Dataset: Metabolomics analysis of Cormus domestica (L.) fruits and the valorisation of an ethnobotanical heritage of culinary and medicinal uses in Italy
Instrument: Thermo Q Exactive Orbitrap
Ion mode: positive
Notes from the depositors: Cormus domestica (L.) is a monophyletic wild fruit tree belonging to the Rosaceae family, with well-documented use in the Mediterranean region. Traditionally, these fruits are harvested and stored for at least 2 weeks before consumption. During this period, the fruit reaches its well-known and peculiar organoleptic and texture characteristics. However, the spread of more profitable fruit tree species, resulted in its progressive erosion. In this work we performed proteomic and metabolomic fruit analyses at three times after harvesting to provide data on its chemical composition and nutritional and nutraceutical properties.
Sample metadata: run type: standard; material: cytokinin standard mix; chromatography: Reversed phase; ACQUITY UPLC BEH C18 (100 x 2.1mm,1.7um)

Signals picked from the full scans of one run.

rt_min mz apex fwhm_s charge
10.80 356.279 2.9e6 2 -
10.81 249.185 7.8e6 2 1
10.82 116.986 6.4e7 2 -
10.82 379.282 2.0e7 2 1
10.86 87.080 3.3e7 2 -
10.86 116.986 6.7e7 3 -
10.91 116.986 6.6e7 1 -
10.91 87.080 3.7e7 2 -
10.91 149.012 8.1e7 10 -
10.92 133.034 2.9e7 9 -
10.94 494.566 2.1e7 2 1
10.96 413.302 1.1e7 4 1
10.96 647.569 1.1e7 2 1
10.99 149.012 8.5e7 2 -
11.00 306.277 2.9e6 2 1
11.00 90.977 2.0e7 13 -
11.01 74.096 1.6e7 83 -
11.03 803.543 6.1e7 2 1
11.03 87.080 4.3e7 1 -
11.03 436.342 2.7e7 2 1
11.03 429.240 1.3e7 2 1
11.03 181.049 8.7e6 2 1
11.03 413.266 5.1e8 2 1
11.03 391.284 2.0e8 2 1
11.03 450.357 3.2e7 2 1
11.03 149.023 3.1e7 2 1
11.03 481.253 1.2e7 2 1
11.03 163.039 9.9e6 2 1
11.03 464.373 8.4e6 2 1
11.03 279.159 6.4e6 2 1
11.03 475.236 5.8e6 2 1
11.04 87.080 4.2e7 2 -
11.04 522.597 4.8e7 2 1
11.04 783.574 4.6e7 2 1
11.05 393.298 4.1e8 2 1
11.05 371.316 1.2e8 2 1
11.05 388.342 1.7e7 2 1
11.05 416.373 1.5e7 2 1
11.05 461.285 7.2e6 2 1
11.05 455.268 6.2e6 2 1
11.05 259.190 4.1e6 2 1
11.05 430.389 4.1e6 2 1
11.05 763.606 3.7e7 2 1
11.05 409.271 7.8e6 3 1
11.05 432.368 4.4e6 2 1
11.06 90.977 1.7e7 2 -
11.07 381.297 1.3e7 2 1
11.11 149.012 8.5e7 8 -
11.11 471.271 3.4e7 2 1
11.11 449.289 7.5e6 2 1
11.13 87.080 4.0e7 2 -
11.14 116.986 7.2e7 2 -
11.14 149.012 8.9e7 3 -
11.14 133.034 3.3e7 13 -
11.15 550.628 3.1e7 2 1
11.18 149.012 8.8e7 1 -
11.19 324.326 4.8e6 2 1
11.19 346.308 3.4e6 2 1
11.20 87.080 4.5e7 1 -
11.21 149.012 9.2e7 6 -
11.21 116.986 7.5e7 6 -
11.26 419.315 9.6e6 4 1
11.27 87.080 4.7e7 2 -
11.28 116.986 7.1e7 2 -
11.28 441.297 3.0e7 8 1
11.29 133.034 3.6e7 8 -
11.31 360.323 2.7e7 2 1
11.31 338.341 1.1e7 2 1
11.31 116.986 7.9e7 3 -
11.35 455.313 3.6e6 6 1
11.37 87.080 5.4e7 2 -
11.37 149.012 9.5e7 5 -
11.37 116.986 7.8e7 5 -
11.40 87.080 5.0e7 2 -
11.40 90.977 2.5e7 1 -
11.41 149.012 1.0e8 4 -
11.41 205.068 8.9e6 213 -
11.43 133.034 4.1e7 10 -
11.43 90.977 2.5e7 2 -
11.47 116.986 8.2e7 2 -
11.47 87.080 5.7e7 3 -
11.49 449.360 6.0e7 2 1
11.49 427.378 6.3e6 2 1
11.49 133.034 4.4e7 3 -
11.50 90.977 2.6e7 6 -
11.50 536.165 3.3e6 2 1
11.52 84.960 1.4e7 180 -
11.53 116.986 8.1e7 4 -
11.53 469.328 4.3e6 2 1
11.53 447.344 3.5e6 5 1
11.54 90.977 2.5e7 3 -
11.56 116.986 8.0e7 2 -
11.56 449.360 3.2e7 2 1
11.56 394.346 3.6e6 2 1
11.56 427.378 3.5e6 2 1
11.58 90.977 2.8e7 3 -
11.59 149.012 9.9e7 10 -
11.59 87.080 5.5e7 7 -
11.60 116.986 8.6e7 2 -
11.60 133.034 4.7e7 6 -
11.61 90.977 2.7e7 2 -
11.64 87.080 5.3e7 4 -
11.65 133.034 4.9e7 4 -
11.65 90.977 2.8e7 2 -
11.66 149.012 1.0e8 4 -
11.69 90.977 2.7e7 2 -
11.71 149.012 1.0e8 4 -
11.71 133.034 5.2e7 3 -
11.73 610.184 7.8e6 2 1
11.76 133.034 5.5e7 2 -
11.77 87.080 5.3e7 7 -
11.79 149.012 1.0e8 2 -
11.79 87.080 4.9e7 2 -
11.80 116.986 8.8e7 6 -
11.82 133.034 5.6e7 4 -
11.82 90.977 3.0e7 2 -
11.83 90.977 2.9e7 3 -
11.84 133.034 5.7e7 2 -
11.85 861.657 2.8e6 8 1
11.88 90.977 2.9e7 2 -
11.91 133.034 6.0e7 3 -
11.91 90.977 3.0e7 9 -
11.92 116.986 8.9e7 3 -
11.93 684.203 3.7e6 2 1
11.95 87.080 5.1e7 4 -
11.95 133.034 6.1e7 3 -
11.98 116.986 9.1e7 3 -
12.00 569.382 1.7e8 3 1
12.00 637.368 7.8e6 2 1
12.00 592.457 6.0e6 2 1
12.00 585.355 5.4e6 3 1
12.01 547.399 6.2e7 2 1
12.01 606.472 8.8e6 2 1
12.02 87.080 5.7e7 4 -
12.03 497.396 2.8e7 2 1
12.03 663.453 3.5e6 2 1
12.03 492.441 3.2e6 2 1
12.04 685.435 8.8e6 2 1
12.04 513.370 4.1e6 2 1
12.04 722.527 3.6e6 2 1
12.04 116.986 9.0e7 3 -
12.05 133.034 6.3e7 5 -
12.05 87.080 5.5e7 4 -
12.07 116.986 9.2e7 3 -
12.07 133.034 6.5e7 3 -
12.11 87.080 5.3e7 2 -
12.14 133.034 6.8e7 3 -
12.14 90.977 3.1e7 2 -
12.16 90.977 3.1e7 2 -
12.17 116.986 9.4e7 2 -
12.17 133.034 6.9e7 2 -
12.19 87.080 5.5e7 7 -
12.24 149.012 1.2e8 30 -
12.25 90.977 3.3e7 6 -
12.27 116.986 9.7e7 4 -
12.27 133.034 7.3e7 3 -
12.30 116.986 9.7e7 2 -
12.33 116.986 9.7e7 4 -
12.34 133.034 7.6e7 4 -
12.35 87.080 5.4e7 7 -
12.39 133.034 7.7e7 3 -
12.39 90.977 3.2e7 2 -
12.40 84.960 1.8e7 52 -
12.42 87.080 5.4e7 4 -
12.42 116.143 3.8e6 140 -
12.48 87.080 5.5e7 3 -
12.50 226.951 2.9e7 114 -
12.51 116.986 1.1e8 6 -
12.53 90.977 3.4e7 8 -
12.53 133.034 8.2e7 6 -
12.56 87.080 5.3e7 4 -
12.59 133.034 8.6e7 3 -
12.60 149.012 1.2e8 18 -
12.60 90.977 3.4e7 7 -
12.64 116.986 9.8e7 3 -
12.64 87.080 5.2e7 4 -
12.64 553.459 5.1e7 3 1
12.64 569.433 1.1e7 3 1
12.64 548.503 7.2e6 2 1
12.64 362.926 4.3e6 109 -
12.64 430.913 3.7e6 103 -
12.64 576.535 3.6e6 3 1
12.65 288.922 8.0e6 107 -
12.66 149.012 1.2e8 4 -
12.67 356.909 3.1e6 102 -
12.67 133.034 8.9e7 3 -
12.67 90.977 3.4e7 4 -
12.67 158.964 1.4e7 117 -
12.70 149.012 1.2e8 6 -
12.70 204.056 3.8e6 205 -
12.70 281.048 3.4e6 126 -
12.70 201.109 2.9e6 100 -
12.70 116.986 1.0e8 3 -
12.70 87.080 5.4e7 4 -
12.70 102.128 1.9e7 154 1
12.70 171.099 3.7e6 120 -
12.72 74.096 2.4e7 125 -
12.73 294.939 4.4e6 108 -
12.73 116.986 1.0e8 1 -
12.74 90.977 3.4e7 10 -
12.74 88.112 1.4e7 142 -
12.75 87.080 5.6e7 4 -
12.76 116.986 1.0e8 3 -
12.76 133.034 9.1e7 4 -
12.77 149.012 1.2e8 2 -
12.80 116.986 9.9e7 1 -
12.80 133.034 8.6e7 2 -
12.82 87.080 5.3e7 3 -
12.82 133.034 8.7e7 2 -
12.84 87.080 5.3e7 4 -
12.86 133.034 8.7e7 2 -
12.88 116.986 1.1e8 2 -
12.88 133.034 8.9e7 2 -
12.89 203.053 5.4e7 214 -
12.90 116.986 1.1e8 1 -
12.90 185.115 5.8e6 115 -
12.90 133.034 9.2e7 1 -
12.90 90.977 3.1e7 9 -
12.90 185.042 6.1e6 544 -
12.92 84.960 2.0e7 30 -
12.92 116.986 1.1e8 2 -
12.93 133.034 9.3e7 2 -
12.97 133.034 9.7e7 2 -
12.98 157.083 5.0e6 128 -
12.98 312.888 4.0e6 107 -
12.99 116.986 1.8e8 3 -
12.99 220.934 9.6e6 108 -
12.99 137.066 3.6e6 75 1
13.00 84.960 3.3e7 5 -
13.00 165.061 1.9e7 78 1
13.00 184.973 4.6e6 105 -
13.00 151.045 5.5e6 81 -
13.00 161.029 3.7e6 67 1
13.01 119.055 3.2e6 64 -
13.02 133.034 1.1e8 10 1
13.02 134.035 1.5e7 68 -
13.02 101.008 1.4e7 60 1
13.02 199.130 1.2e7 69 -
13.02 152.947 6.5e6 65 -
13.02 105.040 5.9e6 68 -
13.03 142.035 7.1e6 69 1
13.03 119.019 4.3e6 68 -
13.03 246.944 5.0e6 8 -
13.03 244.901 3.3e6 69 -
13.04 130.987 5.6e6 8 -
13.04 282.905 2.9e6 8 -
13.04 163.987 1.0e7 74 -
13.05 643.527 4.1e6 3 1
13.06 134.996 3.4e7 16 -
13.06 150.015 1.1e7 15 -
13.06 131.961 4.3e6 31 -
13.06 306.871 3.2e6 9 -
13.06 151.016 3.0e6 15 -
13.06 116.986 3.3e8 4 1
13.06 121.017 7.8e6 15 -
13.06 102.970 6.6e6 15 -
13.06 162.991 3.1e6 16 -
13.07 172.979 2.1e8 3 -
13.07 84.960 6.3e7 9 -
13.07 87.080 6.2e7 10 -
13.07 70.980 7.7e6 15 -
13.08 116.986 3.2e8 1 1
13.08 103.007 1.9e7 15 -
13.08 125.986 1.8e7 8 -
13.08 167.022 1.2e7 15 -
13.08 304.933 6.3e6 8 -
13.08 121.987 5.6e6 14 -
13.08 306.932 4.1e6 8 -
13.09 270.910 2.0e7 9 1
13.09 120.979 2.0e7 15 1
13.09 274.906 7.6e6 9 -
13.09 88.991 5.7e6 15 -
13.09 160.960 5.5e6 12 -
13.09 296.873 3.7e6 9 -
13.10 149.012 3.5e8 15 -
13.10 172.979 3.0e8 3 1
13.10 166.985 2.3e7 15 1
13.10 158.012 2.2e7 15 -
13.10 181.038 2.2e7 15 -
13.10 326.903 1.1e7 9 1
13.10 302.936 1.0e7 10 -
13.10 153.005 9.1e6 15 -
13.10 265.023 4.3e6 15 -
13.10 205.987 4.3e6 13 -
13.10 238.884 4.1e6 9 -
13.10 294.877 3.3e6 9 -
13.10 184.985 2.9e6 13 -
13.10 176.974 1.1e8 12 1
13.10 183.976 1.9e7 12 1
13.10 200.973 7.2e6 11 -
13.10 332.895 4.6e6 9 1
13.11 330.898 1.1e7 8 -
13.11 129.980 8.5e6 15 -
13.11 122.975 6.6e6 14 -
13.11 96.962 6.0e6 12 -
13.11 143.959 5.4e6 14 -
13.11 131.975 3.5e6 14 -
13.11 140.952 1.0e8 12 -
13.11 142.949 5.8e7 12 1
13.11 149.953 2.2e7 12 1
13.11 153.948 8.6e6 11 -
13.11 98.959 4.2e6 12 -
13.11 159.982 3.8e6 12 -
13.11 105.963 2.9e6 11 -
13.11 298.872 2.8e6 10 -
13.12 181.979 3.4e7 12 1
13.12 175.976 2.2e7 11 1
13.12 134.958 4.5e6 14 -
13.12 175.985 2.3e7 15 1
13.12 155.029 5.4e6 9 -
13.12 192.008 4.6e6 12 -
13.12 202.970 4.3e6 11 -
13.12 205.005 4.1e6 11 -
13.12 173.029 3.0e6 65 -
13.13 100.958 3.8e6 11 -
13.14 87.080 6.9e7 2 -
13.14 130.987 7.4e6 12 -
13.14 141.050 5.1e6 10 -
13.14 162.958 3.6e6 11 -
13.15 127.034 3.8e6 9 -
13.16 87.080 7.2e7 3 -
13.16 279.159 4.1e6 11 -
13.16 116.107 4.0e6 11 -
13.16 149.023 3.4e6 11 -
13.17 116.986 2.3e8 3 -
13.17 153.070 1.6e7 8 -
13.17 149.002 6.2e6 15 -
13.17 181.029 4.3e6 13 -
13.17 139.054 1.1e7 14 -
13.18 87.080 7.2e7 2 -
13.18 101.096 3.2e7 138 -
13.19 167.049 3.4e6 8 -
13.21 84.960 3.5e7 3 -
13.21 116.986 2.2e8 3 -
13.21 172.979 2.1e8 1 -
13.21 87.080 7.1e7 3 1
13.21 75.044 1.6e7 155 -
13.21 125.986 9.8e6 3 -
13.23 73.065 9.5e6 12 1
13.25 216.999 5.8e6 4 -
13.25 162.950 7.2e6 4 1
13.25 249.025 2.9e6 4 -
13.26 126.981 7.5e7 2 1
13.26 154.955 2.9e6 2 -
13.28 135.982 2.6e7 9 -
13.28 137.980 1.1e7 9 -
13.28 180.979 4.1e6 9 -
13.29 146.980 6.8e6 9 -
13.29 96.953 4.3e6 7 -
13.29 148.953 3.2e6 10 -
13.29 126.981 8.1e7 5 -
13.29 128.980 3.6e7 7 1
13.29 171.979 3.1e7 7 -
13.29 151.005 2.0e7 21 -
13.29 139.953 1.4e7 8 -
13.29 94.955 9.6e6 8 -
13.29 269.911 3.8e6 7 -
13.30 164.984 5.8e7 18 -
13.30 173.977 1.4e7 7 -
13.30 141.951 6.7e6 8 -
13.30 162.989 3.2e6 19 -
13.30 144.982 1.3e7 9 -
13.30 173.985 1.3e7 29 -
13.30 153.034 3.1e6 24 -
13.30 114.964 2.9e6 18 -
13.31 118.979 3.0e7 26 -
13.32 112.966 6.4e6 16 -
13.32 132.958 2.7e7 26 -
13.33 125.039 9.6e6 22 -
13.34 141.958 9.9e6 17 -
13.38 136.989 9.3e6 20 1
13.38 127.979 5.9e6 34 -
13.41 196.003 9.7e6 17 1
13.45 173.029 2.1e7 29 -
13.49 163.976 2.7e7 36 -
13.53 150.969 6.3e6 53 -
13.53 104.963 6.5e6 38 -
13.55 181.987 3.7e6 44 -
13.67 173.985 4.5e6 15 -
13.69 134.996 4.5e6 9 -
14.21 102.970 4.2e6 54 -
14.52 102.970 3.4e6 6 -
14.66 102.970 3.2e6 7 -
14.75 102.970 3.2e6 6 -
14.85 102.970 3.0e6 5 -
